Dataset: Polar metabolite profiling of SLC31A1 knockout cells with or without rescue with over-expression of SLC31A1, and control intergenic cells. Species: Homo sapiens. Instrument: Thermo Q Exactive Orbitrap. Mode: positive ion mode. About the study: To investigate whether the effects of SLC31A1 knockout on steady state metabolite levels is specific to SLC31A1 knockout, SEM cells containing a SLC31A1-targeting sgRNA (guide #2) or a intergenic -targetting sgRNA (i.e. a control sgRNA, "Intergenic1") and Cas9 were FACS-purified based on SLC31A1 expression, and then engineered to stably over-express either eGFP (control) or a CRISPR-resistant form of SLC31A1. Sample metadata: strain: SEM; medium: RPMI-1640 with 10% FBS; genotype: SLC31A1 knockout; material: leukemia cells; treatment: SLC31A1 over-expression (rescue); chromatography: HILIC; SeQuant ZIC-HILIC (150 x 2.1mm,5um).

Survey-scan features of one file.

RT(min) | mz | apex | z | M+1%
1.58 | 864.574 | 6.7e5 | - | -
1.58 | 888.647 | 6.3e5 | - | -
1.58 | 930.604 | 6.2e5 | 1 | 62
1.58 | 869.373 | 5.4e5 | - | -
1.58 | 863.564 | 5.0e5 | - | -
1.61 | 818.605 | 2.5e6 | 1 | 56
1.61 | 89.842 | 2.3e6 | - | -
1.61 | 538.519 | 2.0e6 | - | -
1.61 | 882.602 | 1.9e6 | - | -
1.61 | 885.546 | 1.8e6 | 1 | 52
1.61 | 764.522 | 1.8e6 | - | -
1.61 | 861.620 | 1.8e6 | - | -
1.61 | 778.537 | 1.5e6 | - | -
1.61 | 603.534 | 1.4e6 | - | -
1.61 | 821.588 | 1.4e6 | - | -
1.61 | 605.550 | 1.4e6 | 1 | 46
1.61 | 92.733 | 1.3e6 | - | -
1.61 | 728.522 | 1.3e6 | 1 | 48
1.61 | 818.568 | 1.3e6 | - | -
1.61 | 92.509 | 1.2e6 | - | -
1.61 | 764.558 | 1.2e6 | - | -
1.61 | 436.342 | 1.1e6 | - | -
1.61 | 828.551 | 8.5e5 | - | -
1.61 | 681.484 | 7.8e5 | - | -
1.61 | 89.730 | 7.1e5 | - | -
1.61 | 92.844 | 6.8e5 | - | -
1.61 | 92.620 | 6.8e5 | - | -
1.61 | 743.576 | 6.7e5 | - | -
1.61 | 810.524 | 6.1e5 | - | -
1.61 | 866.587 | 5.5e5 | - | -
1.61 | 575.504 | 4.7e5 | - | -
1.63 | 795.571 | 1.9e6 | - | -
1.63 | 878.569 | 1.6e6 | 1 | 57
1.63 | 629.550 | 1.5e6 | - | -
1.63 | 814.559 | 1.2e6 | 1 | 59
1.63 | 776.583 | 9.4e5 | - | -
1.63 | 300.198 | 9.0e5 | - | -
1.63 | 752.521 | 4.7e5 | - | -
1.66 | 742.537 | 1.8e6 | - | -
1.66 | 852.554 | 1.2e6 | - | -
1.66 | 279.159 | 1.2e6 | - | -
1.66 | 712.527 | 1.1e6 | - | -
1.66 | 802.594 | 9.2e5 | - | -
1.66 | 357.214 | 8.0e5 | - | -
1.66 | 90.176 | 7.7e5 | - | -
1.66 | 190.050 | 7.4e5 | - | -
1.66 | 702.509 | 6.3e5 | - | -
1.66 | 727.545 | 6.2e5 | - | -
1.66 | 92.957 | 5.2e5 | - | -
1.66 | 82.727 | 5.1e5 | - | -
1.66 | 92.619 | 4.9e5 | - | -
1.66 | 908.613 | 4.4e5 | - | -
1.69 | 87.509 | 2.3e6 | - | -
1.69 | 822.599 | 2.2e6 | 1 | 40
1.69 | 717.561 | 2.1e6 | - | -
1.69 | 90.066 | 2.0e6 | - | -
1.69 | 754.537 | 2.0e6 | 1 | 51
1.69 | 502.374 | 1.8e6 | - | -
1.69 | 84.283 | 1.8e6 | - | -
1.69 | 824.615 | 1.6e6 | - | -
1.69 | 881.590 | 1.5e6 | - | -
1.69 | 820.583 | 1.5e6 | - | -
1.69 | 89.841 | 1.4e6 | - | -
1.69 | 89.618 | 1.4e6 | - | -
1.69 | 84.396 | 1.2e6 | - | -
1.69 | 86.952 | 1.2e6 | - | -
1.69 | 89.954 | 1.1e6 | - | -
1.69 | 89.617 | 9.6e5 | - | -
1.69 | 740.557 | 9.4e5 | 1 | 48
1.69 | 84.732 | 9.2e5 | - | -
1.69 | 92.507 | 8.9e5 | - | -
1.69 | 86.950 | 8.4e5 | - | -
1.69 | 87.174 | 8.3e5 | - | -
1.69 | 89.952 | 8.1e5 | - | -
1.69 | 738.542 | 8.1e5 | - | -
1.69 | 824.579 | 7.7e5 | - | -
1.69 | 92.731 | 7.1e5 | - | -
1.69 | 704.488 | 6.7e5 | - | -
1.69 | 82.950 | 5.8e5 | - | -
1.69 | 383.258 | 5.8e5 | - | -
1.69 | 87.062 | 5.5e5 | - | -
1.69 | 85.842 | 5.3e5 | - | -
1.69 | 89.728 | 5.3e5 | - | -
1.69 | 690.509 | 4.9e5 | - | -
1.69 | 85.841 | 4.9e5 | - | -
1.69 | 78.615 | 4.9e5 | - | -
1.69 | 85.394 | 4.8e5 | - | -
1.69 | 613.182 | 4.8e5 | - | -
1.69 | 829.558 | 4.8e5 | - | -
1.69 | 82.726 | 4.6e5 | - | -
1.71 | 546.400 | 2.4e6 | - | -
1.71 | 81.506 | 1.9e6 | - | -
1.71 | 716.523 | 1.9e6 | - | -
1.71 | 740.522 | 1.9e6 | 1 | 40
1.71 | 664.457 | 1.6e6 | - | -
1.71 | 780.589 | 1.5e6 | - | -
1.71 | 81.504 | 1.4e6 | - | -
1.71 | 717.591 | 1.1e6 | - | -
1.71 | 758.222 | 9.8e5 | 1 | 70
1.71 | 82.951 | 9.3e5 | - | -
1.71 | 98.984 | 9.1e5 | - | -
1.71 | 870.693 | 9.1e5 | - | -
1.71 | 765.526 | 9.0e5 | - | -
1.71 | 732.486 | 8.8e5 | - | -
1.71 | 90.290 | 7.7e5 | - | -
1.71 | 662.511 | 7.4e5 | - | -
1.71 | 78.502 | 7.4e5 | - | -
1.71 | 140.011 | 7.2e5 | - | -
1.71 | 482.405 | 6.1e5 | - | -
1.71 | 87.063 | 5.9e5 | - | -
1.71 | 736.526 | 4.9e5 | - | -
1.71 | 81.617 | 4.7e5 | - | -
1.71 | 81.169 | 4.4e5 | - | -
1.74 | 760.513 | 2.2e6 | - | -
1.74 | 458.347 | 1.5e6 | - | -
1.74 | 87.175 | 1.4e6 | - | -
1.74 | 636.423 | 1.2e6 | - | -
1.74 | 729.590 | 1.2e6 | - | -
1.74 | 90.064 | 1.1e6 | - | -
1.74 | 556.303 | 1.1e6 | - | -
1.74 | 883.605 | 1.0e6 | 1 | 78
1.74 | 90.178 | 1.0e6 | - | -
1.74 | 392.254 | 1.0e6 | - | -
1.74 | 84.395 | 9.1e5 | - | -
1.74 | 826.629 | 8.3e5 | - | -
1.74 | 84.730 | 7.9e5 | - | -
1.74 | 87.621 | 7.9e5 | - | -
1.74 | 824.650 | 7.7e5 | - | -
1.74 | 604.538 | 5.7e5 | - | -
1.74 | 819.572 | 5.5e5 | - | -
1.74 | 87.846 | 5.1e5 | - | -
1.74 | 82.954 | 4.9e5 | - | -
1.74 | 86.066 | 4.8e5 | - | -
1.74 | 79.840 | 4.3e5 | - | -
1.74 | 81.616 | 4.2e5 | - | -
1.77 | 731.605 | 2.4e6 | - | -
1.77 | 87.735 | 2.0e6 | - | -
1.77 | 802.630 | 1.8e6 | 1 | 45
1.77 | 811.668 | 1.7e6 | 1 | 35
1.77 | 388.212 | 1.5e6 | - | -
1.77 | 87.733 | 1.4e6 | - | -
1.77 | 634.408 | 1.2e6 | - | -
1.77 | 448.328 | 1.1e6 | - | -
1.77 | 378.248 | 1.1e6 | - | -
1.77 | 648.423 | 1.1e6 | - | -
1.77 | 692.522 | 1.1e6 | - | -
1.77 | 301.163 | 1.0e6 | - | -
1.77 | 78.286 | 1.0e6 | - | -
1.77 | 78.504 | 9.8e5 | - | -
1.77 | 81.618 | 9.6e5 | - | -
1.77 | 406.243 | 9.5e5 | - | -
1.77 | 84.510 | 8.7e5 | - | -
1.77 | 438.378 | 8.4e5 | - | -
1.77 | 393.259 | 8.4e5 | - | -
1.77 | 763.532 | 8.0e5 | - | -
1.77 | 825.619 | 8.0e5 | - | -
1.77 | 418.243 | 7.1e5 | - | -
1.77 | 394.352 | 6.7e5 | - | -
1.77 | 539.523 | 6.7e5 | - | -
1.77 | 87.285 | 5.3e5 | - | -
1.77 | 81.170 | 5.2e5 | - | -
1.77 | 87.845 | 5.1e5 | - | -
1.79 | 78.174 | 2.5e6 | - | -
1.79 | 779.578 | 2.1e6 | - | -
1.79 | 87.622 | 2.0e6 | - | -
1.79 | 608.391 | 1.9e6 | 1 | 36
1.79 | 449.348 | 1.9e6 | 1 | 32
1.79 | 622.408 | 1.8e6 | 1 | 41
1.79 | 721.557 | 1.8e6 | - | -
1.79 | 760.657 | 1.7e6 | - | -
1.79 | 842.661 | 1.7e6 | 1 | 51
1.79 | 78.173 | 1.6e6 | - | -
1.79 | 817.649 | 1.6e6 | - | -
1.79 | 742.574 | 1.5e6 | - | -
1.79 | 777.559 | 1.5e6 | - | -
1.79 | 442.037 | 1.5e6 | - | -
1.79 | 693.562 | 1.3e6 | - | -
1.79 | 572.334 | 1.3e6 | - | -
1.79 | 702.541 | 1.0e6 | - | -
1.79 | 728.557 | 9.4e5 | - | -
1.79 | 779.541 | 9.0e5 | - | -
1.79 | 241.143 | 8.5e5 | - | -
1.79 | 743.541 | 7.6e5 | - | -
1.79 | 717.526 | 7.2e5 | - | -
1.79 | 352.305 | 7.2e5 | - | -
1.79 | 78.284 | 7.1e5 | - | -
1.79 | 82.955 | 7.0e5 | - | -
1.79 | 546.354 | 6.8e5 | - | -
1.79 | 532.304 | 6.4e5 | - | -
1.79 | 336.311 | 6.3e5 | - | -
1.79 | 119.068 | 5.5e5 | - | -
1.79 | 190.145 | 4.9e5 | - | -
1.79 | 90.401 | 4.6e5 | - | -
1.82 | 322.201 | 2.2e6 | 1 | 22
1.82 | 470.069 | 1.9e6 | - | -
1.82 | 689.558 | 1.8e6 | - | -
1.82 | 550.351 | 1.8e6 | 1 | 39
1.82 | 291.122 | 1.4e6 | - | -
1.82 | 269.138 | 1.4e6 | - | -
1.82 | 243.183 | 1.3e6 | - | -
1.82 | 275.128 | 1.2e6 | - | -
1.82 | 302.171 | 1.2e6 | - | -
1.82 | 676.548 | 1.2e6 | - | -
1.82 | 291.253 | 1.2e6 | - | -
1.82 | 662.439 | 1.2e6 | - | -
1.82 | 502.040 | 1.1e6 | - | -
1.82 | 866.661 | 9.9e5 | - | -
1.82 | 524.335 | 9.9e5 | - | -
1.82 | 785.652 | 9.9e5 | - | -
1.82 | 594.376 | 8.1e5 | - | -
1.82 | 782.601 | 8.0e5 | - | -
1.82 | 255.122 | 7.4e5 | - | -
1.82 | 868.676 | 7.0e5 | - | -
1.82 | 800.650 | 6.3e5 | - | -
1.84 | 554.287 | 1.7e6 | 1 | 47
1.84 | 482.324 | 1.5e6 | - | -
1.84 | 318.191 | 1.1e6 | - | -
1.84 | 308.279 | 9.5e5 | - | -
1.84 | 528.272 | 9.4e5 | - | -
1.84 | 508.303 | 9.2e5 | - | -
1.84 | 305.174 | 8.9e5 | - | -
1.84 | 307.154 | 8.0e5 | - | -
1.84 | 308.149 | 7.0e5 | - | -
1.87 | 162.076 | 1.3e6 | - | -
1.87 | 508.376 | 1.1e6 | - | -
1.87 | 432.238 | 8.2e5 | - | -
1.87 | 480.345 | 7.4e5 | - | -
1.87 | 306.125 | 7.3e5 | - | -
1.87 | 510.355 | 6.6e5 | - | -
1.87 | 329.005 | 6.6e5 | - | -
1.87 | 342.177 | 5.0e5 | - | -
1.90 | 315.177 | 1.3e6 | - | -
1.90 | 305.138 | 1.2e6 | - | -
1.90 | 144.102 | 1.2e6 | - | -
1.90 | 415.211 | 1.2e6 | - | -
1.90 | 522.320 | 1.1e6 | - | -
1.90 | 502.293 | 9.8e5 | - | -
1.90 | 510.392 | 9.6e5 | - | -
1.90 | 171.138 | 8.6e5 | - | -
1.90 | 327.008 | 8.3e5 | - | -
1.90 | 235.154 | 7.9e5 | - | -
1.90 | 378.266 | 7.3e5 | - | -
1.90 | 319.227 | 6.6e5 | - | -
1.92 | 268.212 | 2.3e6 | - | -
1.92 | 290.171 | 2.1e6 | - | -
1.92 | 246.145 | 1.6e6 | - | -
1.92 | 309.227 | 1.4e6 | - | -
1.92 | 239.128 | 1.4e6 | - | -
1.92 | 298.151 | 1.3e6 | - | -
1.92 | 330.177 | 1.2e6 | - | -
1.92 | 362.203 | 1.0e6 | - | -
1.92 | 257.124 | 9.6e5 | - | -
1.92 | 374.204 | 9.2e5 | - | -
1.92 | 373.183 | 9.0e5 | - | -
1.92 | 228.149 | 8.9e5 | - | -
1.92 | 288.289 | 7.6e5 | - | -
1.92 | 501.115 | 7.5e5 | - | -
1.92 | 466.329 | 7.5e5 | - | -
1.92 | 284.222 | 6.8e5 | - | -
1.92 | 369.351 | 6.7e5 | - | -
1.95 | 113.060 | 1.6e6 | - | -
1.95 | 192.138 | 1.6e6 | - | -
1.95 | 477.242 | 1.1e6 | - | -
1.95 | 411.173 | 1.0e6 | - | -
1.95 | 278.094 | 9.3e5 | - | -
1.95 | 209.153 | 9.3e5 | - | -
1.95 | 494.324 | 7.8e5 | - | -
1.95 | 652.413 | 6.0e5 | - | -
1.95 | 193.159 | 5.3e5 | - | -
1.98 | 224.164 | 2.4e6 | - | -
1.98 | 307.161 | 2.0e6 | - | -
1.98 | 256.190 | 1.9e6 | - | -
1.98 | 370.183 | 1.6e6 | - | -
1.98 | 564.359 | 1.5e6 | - | -
1.98 | 271.151 | 1.3e6 | - | -
1.98 | 318.177 | 1.1e6 | - | -
1.98 | 214.180 | 8.8e5 | - | -
1.98 | 295.211 | 7.8e5 | - | -
1.98 | 214.119 | 7.6e5 | - | -
1.98 | 397.158 | 7.6e5 | - | -
1.98 | 517.331 | 6.4e5 | - | -
1.98 | 254.088 | 6.1e5 | - | -
1.98 | 302.232 | 6.0e5 | - | -
2.00 | 130.086 | 2.2e6 | - | -
2.00 | 129.066 | 2.0e6 | - | -
2.00 | 277.150 | 1.9e6 | - | -
2.00 | 378.987 | 1.6e6 | - | -
2.00 | 815.694 | 1.6e6 | - | -
2.00 | 228.134 | 1.4e6 | - | -
2.00 | 288.217 | 1.3e6 | - | -
2.00 | 305.146 | 1.3e6 | - | -
2.00 | 391.194 | 1.2e6 | - | -
2.00 | 330.152 | 1.2e6 | - | -
2.00 | 473.084 | 1.1e6 | - | -
2.00 | 529.249 | 1.1e6 | - | -
2.00 | 521.512 | 1.0e6 | - | -
2.00 | 549.274 | 1.0e6 | - | -
2.00 | 274.221 | 1.0e6 | - | -
2.00 | 286.201 | 9.8e5 | - | -
2.00 | 173.092 | 8.3e5 | - | -
2.00 | 497.222 | 8.1e5 | - | -
2.00 | 603.282 | 8.0e5 | - | -
2.00 | 220.133 | 8.0e5 | - | -
2.00 | 241.170 | 6.6e5 | - | -
2.00 | 217.107 | 6.2e5 | - | -
2.03 | 274.185 | 2.4e6 | - | -
2.03 | 373.062 | 1.9e6 | - | -
2.03 | 274.189 | 1.9e6 | - | -
2.03 | 352.132 | 1.8e6 | - | -
2.03 | 256.126 | 1.8e6 | - | -
2.03 | 112.076 | 1.8e6 | - | -
2.03 | 445.215 | 1.6e6 | - | -
2.03 | 393.209 | 1.5e6 | - | -
2.03 | 356.014 | 1.4e6 | - | -
2.03 | 123.080 | 1.4e6 | - | -
2.03 | 329.316 | 1.2e6 | - | -
2.03 | 141.102 | 1.0e6 | - | -
2.03 | 155.081 | 1.0e6 | - | -
2.03 | 170.110 | 1.0e6 | - | -
2.03 | 216.196 | 9.2e5 | - | -
2.03 | 273.119 | 8.7e5 | - | -
2.03 | 482.360 | 8.0e5 | - | -
2.03 | 413.175 | 7.5e5 | - | -
2.03 | 252.060 | 7.4e5 | - | -
2.03 | 487.099 | 7.1e5 | - | -
2.03 | 438.169 | 7.0e5 | - | -
2.03 | 109.101 | 6.3e5 | - | -
2.06 | 438.267 | 2.4e6 | - | -
2.06 | 283.115 | 2.4e6 | - | -
2.06 | 250.063 | 2.4e6 | - | -
2.06 | 237.169 | 1.9e6 | - | -
2.06 | 343.295 | 1.7e6 | - | -
2.06 | 210.149 | 1.7e6 | - | -
2.06 | 517.248 | 1.4e6 | - | -
2.06 | 381.209 | 1.3e6 | - | -
2.06 | 465.242 | 1.2e6 | - | -
2.06 | 158.092 | 1.2e6 | - | -
2.06 | 403.191 | 1.1e6 | - | -
2.06 | 522.300 | 9.5e5 | - | -
2.06 | 232.129 | 7.6e5 | - | -
2.06 | 436.252 | 7.3e5 | - | -
2.06 | 243.145 | 5.8e5 | - | -
2.08 | 140.107 | 2.2e6 | - | -
2.08 | 313.125 | 1.8e6 | - | -
2.08 | 264.217 | 1.8e6 | - | -
2.08 | 485.223 | 1.8e6 | - | -
2.08 | 379.194 | 1.3e6 | - | -
2.08 | 347.168 | 1.3e6 | - | -
2.08 | 510.300 | 1.1e6 | - | -
2.08 | 401.176 | 1.1e6 | - | -
2.08 | 499.223 | 8.7e5 | - | -
2.08 | 442.215 | 7.3e5 | - | -
2.08 | 306.177 | 6.1e5 | - | -
2.08 | 184.133 | 5.0e5 | - | -
2.11 | 367.147 | 2.1e6 | - | -
2.11 | 431.199 | 2.1e6 | - | -
2.11 | 158.081 | 2.1e6 | - | -
2.11 | 358.183 | 1.6e6 | - | -
2.11 | 299.132 | 1.5e6 | - | -
2.11 | 485.206 | 1.4e6 | - | -
2.11 | 453.195 | 1.4e6 | - | -
2.11 | 115.087 | 1.3e6 | - | -
2.11 | 273.253 | 1.3e6 | - | -
2.11 | 385.158 | 1.2e6 | - | -
2.11 | 571.256 | 1.1e6 | - | -
2.11 | 328.159 | 1.1e6 | - | -
2.11 | 475.225 | 8.7e5 | - | -
2.11 | 198.185 | 8.5e5 | - | -
2.11 | 257.136 | 8.5e5 | - | -
2.11 | 412.191 | 8.3e5 | - | -
2.11 | 181.170 | 7.1e5 | - | -
2.11 | 377.178 | 6.7e5 | - | -
2.13 | 156.077 | 2.4e6 | - | -
2.13 | 236.047 | 2.4e6 | - | -
2.13 | 559.256 | 2.3e6 | - | -
2.13 | 427.096 | 2.3e6 | - | -
2.13 | 170.056 | 2.3e6 | - | -
2.13 | 242.125 | 2.2e6 | - | -
2.13 | 115.050 | 2.2e6 | - | -
2.13 | 262.151 | 1.7e6 | - | -
2.13 | 188.103 | 1.7e6 | - | -
2.13 | 71.060 | 1.7e6 | - | -
2.13 | 337.136 | 1.7e6 | - | -
2.13 | 74.060 | 1.7e6 | - | -
2.13 | 439.180 | 1.7e6 | - | -
2.13 | 146.092 | 1.6e6 | - | -
2.13 | 230.125 | 1.6e6 | - | -
2.13 | 471.206 | 1.6e6 | - | -
2.13 | 230.175 | 1.5e6 | - | -
2.13 | 503.232 | 1.3e6 | - | -
2.13 | 419.200 | 1.3e6 | - | -
2.13 | 140.045 | 1.1e6 | - | -
2.13 | 346.183 | 1.1e6 | - | -
2.13 | 158.117 | 1.0e6 | - | -
2.13 | 643.288 | 9.7e5 | - | -
2.13 | 430.216 | 9.2e5 | - | -
2.13 | 516.009 | 9.2e5 | - | -
2.13 | 557.240 | 8.7e5 | - | -
2.13 | 589.281 | 7.9e5 | - | -
2.13 | 237.160 | 7.6e5 | - | -
